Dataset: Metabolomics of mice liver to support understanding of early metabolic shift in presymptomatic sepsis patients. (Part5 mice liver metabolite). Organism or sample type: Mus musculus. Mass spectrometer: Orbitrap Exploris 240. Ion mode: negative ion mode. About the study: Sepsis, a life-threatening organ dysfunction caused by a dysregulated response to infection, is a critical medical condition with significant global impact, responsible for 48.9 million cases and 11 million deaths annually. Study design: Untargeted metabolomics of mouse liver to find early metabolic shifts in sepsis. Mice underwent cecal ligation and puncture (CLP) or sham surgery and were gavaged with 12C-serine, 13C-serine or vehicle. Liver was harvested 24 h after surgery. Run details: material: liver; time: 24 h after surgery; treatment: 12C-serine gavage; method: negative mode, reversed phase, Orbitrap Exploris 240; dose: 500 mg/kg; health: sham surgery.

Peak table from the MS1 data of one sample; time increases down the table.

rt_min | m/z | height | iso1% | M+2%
12.35 | 219.951 | 1.1e5 | - | -
12.40 | 219.951 | 1.2e5 | - | -
12.40 | 464.164 | 6.7e4 | - | -
12.40 | 250.884 | 4.2e4 | - | -
12.41 | 454.135 | 4.7e4 | - | -
12.41 | 166.994 | 4.1e4 | - | -
12.43 | 312.836 | 4.2e4 | - | -
12.45 | 102.933 | 6.1e4 | - | -
12.45 | 188.888 | 5.2e4 | - | -
12.46 | 372.901 | 4.4e4 | - | -
12.49 | 544.818 | 4.1e4 | - | -
12.52 | 294.880 | 4.3e4 | - | -
12.58 | 550.799 | 4.9e4 | - | -
12.59 | 102.934 | 7.3e4 | - | -
12.60 | 171.947 | 5.3e4 | - | -
12.60 | 218.952 | 4.2e4 | - | -
12.61 | 112.988 | 4.7e4 | - | -
12.67 | 212.921 | 5.6e4 | - | -
12.67 | 219.845 | 4.8e4 | - | -
12.67 | 257.920 | 4.2e4 | - | -
12.69 | 102.934 | 8.0e4 | - | -
12.69 | 201.867 | 5.6e4 | - | -
12.69 | 143.914 | 4.6e4 | - | -
12.69 | 342.854 | 4.2e4 | - | -
12.70 | 304.915 | 5.0e4 | - | -
12.70 | 224.909 | 4.9e4 | - | -
12.72 | 202.929 | 4.3e4 | - | -
12.73 | 582.881 | 4.4e4 | - | -
12.77 | 86.947 | 4.4e4 | - | -
12.77 | 611.717 | 4.1e4 | - | -
12.78 | 206.855 | 5.1e4 | - | -
12.78 | 598.854 | 4.6e4 | - | -
12.79 | 754.740 | 4.5e4 | - | -
12.79 | 619.767 | 4.5e4 | - | -
12.79 | 507.876 | 4.2e4 | - | -
12.88 | 212.911 | 3.3e5 | - | -
12.88 | 134.895 | 3.1e5 | - | -
12.88 | 102.932 | 2.9e5 | - | -
12.88 | 132.923 | 2.3e5 | - | -
12.88 | 338.874 | 2.2e5 | - | -
12.88 | 142.929 | 1.6e5 | - | -
12.88 | 241.914 | 1.5e5 | - | -
12.88 | 83.931 | 1.5e5 | - | -
12.88 | 312.837 | 1.4e5 | - | -
12.88 | 201.867 | 1.2e5 | - | -
12.88 | 158.939 | 1.0e5 | - | -
12.88 | 350.858 | 9.2e4 | - | -
12.88 | 127.942 | 8.7e4 | - | -
12.88 | 225.799 | 8.6e4 | - | -
12.88 | 561.866 | 8.2e4 | - | -
12.88 | 114.949 | 6.7e4 | - | -
12.88 | 527.808 | 6.5e4 | - | -
12.88 | 597.790 | 6.4e4 | - | -
12.88 | 500.785 | 6.1e4 | - | -
12.88 | 202.929 | 5.9e4 | - | -
12.88 | 262.858 | 5.6e4 | - | -
12.88 | 89.941 | 5.3e4 | - | -
12.88 | 342.825 | 4.9e4 | - | -
12.88 | 124.891 | 4.6e4 | - | -
12.90 | 212.921 | 4.5e4 | - | -
12.90 | 147.935 | 4.2e4 | - | -
12.91 | 346.864 | 4.6e4 | - | -
12.93 | 171.947 | 5.4e4 | - | -
12.95 | 102.934 | 7.8e4 | - | -
12.95 | 530.867 | 7.5e4 | - | -
12.95 | 172.894 | 4.5e4 | - | -
12.97 | 462.878 | 6.9e4 | - | -
12.97 | 478.777 | 5.0e4 | - | -
13.00 | 98.939 | 2.1e5 | - | -
13.00 | 200.859 | 1.4e5 | - | -
13.00 | 519.778 | 4.3e4 | - | -
13.00 | 199.851 | 4.2e4 | - | -
13.01 | 477.141 | 1.1e5 | - | -
13.01 | 766.053 | 6.4e4 | - | -
13.01 | 429.267 | 4.5e4 | - | -
13.02 | 464.164 | 2.4e5 | 31 | 33
13.02 | 474.192 | 1.1e5 | 32 | -
13.02 | 536.166 | 5.5e4 | - | -
13.02 | 487.170 | 5.4e4 | - | -
13.02 | 756.024 | 4.7e4 | - | -
13.02 | 165.894 | 4.6e4 | - | -
13.02 | 479.138 | 4.2e4 | - | -
13.04 | 199.887 | 4.3e4 | - | -
13.04 | 407.879 | 4.3e4 | - | -
13.05 | 384.874 | 5.6e4 | - | -
13.09 | 610.810 | 4.8e4 | - | -
13.09 | 257.920 | 4.1e4 | - | -
13.11 | 462.877 | 6.6e4 | - | -
13.15 | 327.831 | 4.5e4 | - | -
13.19 | 223.901 | 1.2e5 | - | -
13.19 | 385.163 | 5.1e4 | - | -
13.19 | 114.949 | 4.7e4 | - | -
13.19 | 142.929 | 4.4e4 | - | -
13.24 | 224.909 | 5.2e4 | - | -
13.24 | 308.863 | 4.2e4 | - | -
13.26 | 283.856 | 5.5e4 | - | -
13.26 | 182.902 | 4.7e4 | - | -
13.26 | 171.947 | 4.5e4 | - | -
13.31 | 611.717 | 5.5e4 | - | -
13.31 | 231.871 | 4.2e4 | - | -
13.33 | 102.934 | 8.2e4 | - | -
13.35 | 518.831 | 4.2e4 | - | -
13.37 | 619.767 | 5.1e4 | - | -
13.37 | 350.858 | 4.1e4 | - | -
13.40 | 223.902 | 1.2e5 | - | -
13.40 | 102.934 | 7.8e4 | - | -
13.41 | 146.884 | 4.2e4 | - | -
13.41 | 747.692 | 4.2e4 | - | -
13.42 | 99.926 | 2.5e5 | - | -
13.42 | 200.859 | 1.8e5 | - | -
13.42 | 241.914 | 1.2e5 | - | -
13.42 | 312.836 | 6.9e4 | - | -
13.42 | 142.929 | 6.3e4 | - | -
13.42 | 165.894 | 4.7e4 | - | -
13.42 | 86.947 | 4.6e4 | - | -
13.42 | 135.895 | 4.5e4 | - | -
13.44 | 462.877 | 6.0e4 | - | -
13.46 | 104.929 | 4.9e4 | - | -
13.49 | 204.018 | 4.8e4 | - | -
13.49 | 266.896 | 4.4e4 | - | -
13.50 | 210.867 | 5.5e4 | - | -
13.52 | 218.952 | 4.2e4 | - | -
13.53 | 384.874 | 4.9e4 | - | -
13.54 | 187.889 | 4.9e4 | - | -
13.54 | 657.717 | 4.9e4 | - | -
13.56 | 223.901 | 1.1e5 | - | -
13.57 | 462.878 | 6.2e4 | - | -
13.59 | 672.780 | 4.8e4 | - | -
13.59 | 171.947 | 4.2e4 | - | -
13.62 | 193.839 | 4.9e4 | - | -
13.62 | 557.871 | 4.7e4 | - | -
13.62 | 349.903 | 4.5e4 | - | -
13.65 | 102.934 | 7.3e4 | - | -
13.69 | 201.866 | 6.4e4 | - | -
13.69 | 312.836 | 4.8e4 | - | -
13.69 | 256.867 | 4.4e4 | - | -
13.69 | 259.872 | 4.3e4 | - | -
13.69 | 174.952 | 4.1e4 | - | -
13.70 | 219.951 | 1.7e5 | - | -
13.72 | 191.932 | 5.4e4 | - | -
13.73 | 462.878 | 5.5e4 | - | -
13.83 | 550.799 | 4.9e4 | - | -
13.86 | 219.951 | 1.3e5 | - | -
13.86 | 223.901 | 1.3e5 | - | -
13.87 | 147.935 | 4.4e4 | - | -
13.89 | 201.867 | 3.4e5 | - | -
13.89 | 99.926 | 3.1e5 | - | -
13.89 | 98.939 | 2.7e5 | - | -
13.89 | 229.862 | 2.2e5 | - | -
13.89 | 338.874 | 2.1e5 | - | -
13.89 | 259.872 | 1.9e5 | - | -
13.89 | 527.807 | 1.8e5 | - | -
13.89 | 241.914 | 1.7e5 | - | -
13.89 | 184.856 | 1.5e5 | - | -
13.89 | 102.932 | 1.3e5 | - | -
13.89 | 121.905 | 1.2e5 | - | -
13.89 | 83.931 | 1.2e5 | - | -
13.89 | 262.859 | 9.2e4 | - | -
13.89 | 500.784 | 8.7e4 | - | -
13.89 | 231.870 | 8.5e4 | - | -
13.89 | 561.865 | 7.9e4 | - | -
13.89 | 165.894 | 6.4e4 | - | -
13.89 | 114.949 | 5.4e4 | - | -
13.89 | 162.934 | 4.5e4 | - | -
13.89 | 131.935 | 4.4e4 | - | -
13.89 | 482.811 | 4.3e4 | - | -
13.89 | 244.884 | 4.2e4 | - | -
13.89 | 678.796 | 4.1e4 | - | -
13.91 | 342.854 | 4.1e4 | - | -
13.91 | 756.741 | 4.1e4 | - | -
13.92 | 489.826 | 4.8e4 | - | -
13.93 | 738.767 | 5.3e4 | - | -
13.93 | 280.869 | 4.4e4 | - | -
13.98 | 327.831 | 4.1e4 | - | -
13.99 | 219.951 | 1.1e5 | - | -
14.02 | 339.807 | 4.3e4 | - | -
14.03 | 462.878 | 6.0e4 | - | -
14.03 | 624.755 | 4.5e4 | - | -
14.05 | 251.915 | 4.3e4 | - | -
14.05 | 297.925 | 4.2e4 | - | -
14.07 | 102.934 | 7.8e4 | - | -
14.07 | 182.902 | 4.9e4 | - | -
14.08 | 219.951 | 1.3e5 | - | -
14.08 | 294.880 | 4.4e4 | - | -
14.10 | 212.921 | 5.7e4 | - | -
14.10 | 233.890 | 4.7e4 | - | -
14.11 | 390.873 | 4.4e4 | - | -
14.13 | 619.767 | 4.4e4 | - | -
14.14 | 155.897 | 4.3e4 | - | -
14.14 | 193.839 | 4.1e4 | - | -
14.16 | 338.874 | 3.1e5 | - | -
14.16 | 201.866 | 2.8e5 | - | -
14.16 | 515.823 | 2.8e5 | 23 | -
14.16 | 312.836 | 2.6e5 | - | -
14.16 | 235.827 | 2.0e5 | - | -
14.16 | 145.924 | 2.0e5 | - | -
14.16 | 527.808 | 1.6e5 | - | -
14.16 | 225.798 | 1.4e5 | - | -
14.16 | 241.914 | 1.3e5 | - | -
14.16 | 350.858 | 1.2e5 | - | -
